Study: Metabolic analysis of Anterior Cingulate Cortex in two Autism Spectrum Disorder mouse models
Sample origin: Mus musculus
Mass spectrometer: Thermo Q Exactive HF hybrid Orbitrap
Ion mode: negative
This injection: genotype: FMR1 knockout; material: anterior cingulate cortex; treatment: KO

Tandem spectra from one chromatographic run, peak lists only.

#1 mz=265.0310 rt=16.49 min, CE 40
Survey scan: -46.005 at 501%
74.922(11);
96.960(24);
112.987(11);
131.014(21);
133.009(100);
194.876(12);
214.952(11);
221.023(15);
265.031(33)

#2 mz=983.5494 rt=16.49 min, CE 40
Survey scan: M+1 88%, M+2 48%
88.015(10);
115.921(100);
130.944(29);
179.164(10);
559.482(12)

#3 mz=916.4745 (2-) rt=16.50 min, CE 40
130.945(48);
290.090(33);
302.299(35);
332.368(9);
916.466(100);
1542.827(17);
1824.384(10)

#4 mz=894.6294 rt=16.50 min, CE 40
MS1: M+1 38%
78.959(39);
181.230(35);
302.277(100);
302.318(66);
303.232(45);
357.277(45);
500.838(38);
515.378(36);
741.882(38);
820.584(58)

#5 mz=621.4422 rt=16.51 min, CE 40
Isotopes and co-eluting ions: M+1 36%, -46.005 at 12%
59.014(77);
159.183(75);
219.122(72);
302.307(100);
378.406(75);
397.969(96);
426.403(83);
621.447(79)

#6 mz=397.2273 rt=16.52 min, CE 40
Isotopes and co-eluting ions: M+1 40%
59.014(100);
59.663(29);
79.792(27);
161.247(30);
299.467(29);
302.307(80);
352.561(28)

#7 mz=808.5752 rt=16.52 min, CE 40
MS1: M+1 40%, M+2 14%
78.959(80);
125.939(31);
255.234(100);
261.977(35);
302.303(59);
360.815(38);
505.171(40);
507.789(37)

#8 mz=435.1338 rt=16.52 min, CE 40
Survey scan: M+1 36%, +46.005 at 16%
86.901(38);
153.180(38);
155.826(42);
302.289(53);
401.077(38);
435.133(100)

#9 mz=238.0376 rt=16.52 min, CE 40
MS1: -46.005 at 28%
59.014(100);
75.190(15);
83.683(14);
88.489(18);
95.105(16);
97.252(17);
104.914(16);
165.260(16);
174.451(19)

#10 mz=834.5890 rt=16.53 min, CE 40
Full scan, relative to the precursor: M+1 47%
78.959(92);
152.997(45);
255.234(100);
281.249(52);
283.266(66);
297.244(30);
419.257(43);
699.495(31);
747.495(30);
760.550(44)

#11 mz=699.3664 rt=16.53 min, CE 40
78.959(29);
152.996(18);
255.234(43);
281.250(100);
395.176(16);
417.243(18);
435.253(9);
455.143(13);
639.397(9);
699.362(54)

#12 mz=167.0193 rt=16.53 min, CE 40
68.996(19);
134.993(35);
147.025(100);
153.003(27)
